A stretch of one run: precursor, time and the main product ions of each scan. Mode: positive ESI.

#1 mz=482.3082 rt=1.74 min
116.0438 [100]
256.1407 [64]
302.1484 [53]
300.1700 [28]
70.0316 [22]
163.1268 [20]
254.1613 [20]
181.1393 [18]
141.0670 [18]
107.0577 [15]
95.0560 [12]
167.0857 [12]
282.1587 [12]
139.0879 [10]
284.1375 [10]
113.0687 [9]
257.1441 [9]
125.0709 [8]
157.0998 [8]
185.0985 [7]
303.1510 [7]
210.1319 [7]

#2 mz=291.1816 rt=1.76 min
291.1806 [100]
93.0399 [48]
105.0415 [37]
117.0436 [29]
119.0582 [29]
107.0206 [28]
91.0239 [28]
131.0596 [26]
133.0769 [23]
109.0721 [22]
79.0214 [21]
159.0947 [20]
121.0403 [20]
95.0543 [18]
159.0589 [15]
97.0352 [15]
135.0566 [14]
151.0890 [14]
107.0581 [14]
81.0395 [12]
141.9714 [12]
145.0792 [11]

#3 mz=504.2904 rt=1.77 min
278.1242 [100]
504.2906 [82]
262.1281 [17]
279.1277 [14]
476.2952 [6]
324.1317 [5]
306.1205 [5]
181.0636 [4]
263.1320 [3]
488.2965 [3]
407.2332 [2]
280.1317 [2]
477.2982 [1]
209.0615 [1]

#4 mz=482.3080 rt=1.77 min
116.0438 [100]
256.1408 [61]
302.1491 [54]
300.1697 [28]
70.0314 [22]
254.1615 [20]
163.1268 [19]
141.0672 [18]
181.1392 [18]
107.0577 [13]
95.0561 [13]
282.1573 [13]
167.0853 [12]
284.1367 [11]
113.0693 [10]
257.1435 [10]
303.1522 [9]
139.0877 [8]
185.0981 [8]
210.1326 [7]
157.1005 [7]
125.0702 [6]

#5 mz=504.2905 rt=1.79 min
278.1242 [100]
504.2903 [76]
262.1282 [17]
279.1276 [15]
476.2956 [5]
181.0645 [5]
324.1332 [4]
306.1208 [4]
263.1312 [2]
488.2965 [2]
209.0612 [2]
407.2337 [2]
280.1296 [2]
138.0282 [2]
477.3001 [1]

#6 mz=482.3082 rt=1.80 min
116.0437 [100]
256.1407 [67]
302.1486 [54]
300.1695 [28]
70.0314 [25]
254.1609 [25]
181.1395 [22]
163.1267 [19]
141.0674 [19]
95.0558 [16]
282.1581 [14]
107.0573 [14]
167.0856 [14]
139.0875 [11]
284.1378 [11]
113.0686 [10]
303.1517 [9]
257.1451 [9]
125.0705 [9]
185.0976 [9]
157.1004 [8]
210.1314 [8]

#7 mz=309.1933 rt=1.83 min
293.1992 [100]
268.2142 [38]
235.1148 [24]
250.2047 [15]
95.0553 [14]
275.1889 [11]
93.0397 [11]
294.2025 [10]
121.0743 [9]
119.0584 [8]
164.9630 [8]
147.0959 [8]
81.0381 [8]
177.1064 [7]
105.0415 [7]
307.1462 [6]
133.0783 [6]
135.0926 [6]
168.1144 [6]
91.0235 [6]
121.0400 [6]
251.2048 [5]

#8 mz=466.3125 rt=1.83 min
116.0436 [100]
286.1528 [62]
240.1451 [33]
163.1265 [22]
105.0425 [19]
181.1386 [18]
268.1418 [16]
287.1570 [15]
70.0315 [14]
171.0810 [11]
107.0569 [10]
125.0704 [10]
117.0466 [8]
241.1459 [6]
95.0551 [6]
121.0758 [5]
109.0730 [5]
153.0670 [5]
97.0723 [5]
270.1558 [5]
111.0551 [4]
123.0908 [4]

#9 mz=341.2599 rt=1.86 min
95.0562 [100]
81.0374 [53]
109.0741 [45]
123.0914 [20]
105.0423 [14]
256.2480 [14]
97.0709 [12]
341.2615 [11]
137.1089 [11]
83.0536 [10]
133.0784 [10]
107.0571 [9]
121.0739 [7]
82.0422 [7]
257.2473 [7]
69.0353 [6]
79.0215 [6]
93.0401 [5]
143.0692 [5]
145.0787 [5]
147.0931 [5]
265.0363 [5]

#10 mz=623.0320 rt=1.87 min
623.0317 [100]
540.0043 [88]
477.9857 [33]
558.0155 [29]
393.9645 [19]
475.9903 [19]
455.9830 [16]
415.9679 [13]
413.9716 [11]
541.0069 [10]
331.9447 [9]
351.9519 [8]
289.9314 [6]
457.9791 [5]
373.9572 [5]
395.9613 [4]
290.9162 [4]
269.9238 [4]
353.9481 [4]
559.0182 [4]
125.9661 [4]
333.9402 [4]

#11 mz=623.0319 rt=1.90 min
623.0320 [100]
540.0043 [90]
477.9860 [33]
558.0155 [29]
393.9641 [20]
475.9899 [19]
455.9839 [17]
413.9717 [13]
415.9668 [12]
331.9452 [12]
541.0067 [11]
351.9518 [7]
289.9317 [6]
457.9789 [6]
291.9274 [4]
353.9481 [4]
290.9157 [4]
395.9607 [4]
478.9827 [4]
269.9243 [4]
287.9373 [4]

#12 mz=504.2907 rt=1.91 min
114.1008 [100]
278.1240 [56]
504.2900 [42]
502.3347 [40]
160.1113 [15]
488.2955 [12]
115.1050 [9]
279.1279 [9]
262.1268 [7]
95.0559 [5]
109.0738 [4]
341.2603 [4]
324.1324 [4]
306.1174 [3]
239.2223 [3]
476.2921 [2]
96.9991 [2]
181.0635 [2]
391.2401 [2]
489.2960 [2]
407.2351 [1]
161.1148 [1]

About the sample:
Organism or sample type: Moorena bouillonii
MS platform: impact HD
Run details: setting: Guam; extract: dichloromethane-methanol (2:1); material: cyanobacterial biomass; latitude and longitude as deposited: 13.45 N, 144.66 E; shrimp association: nonshrimp
Study: Moorena bouillonii extracts
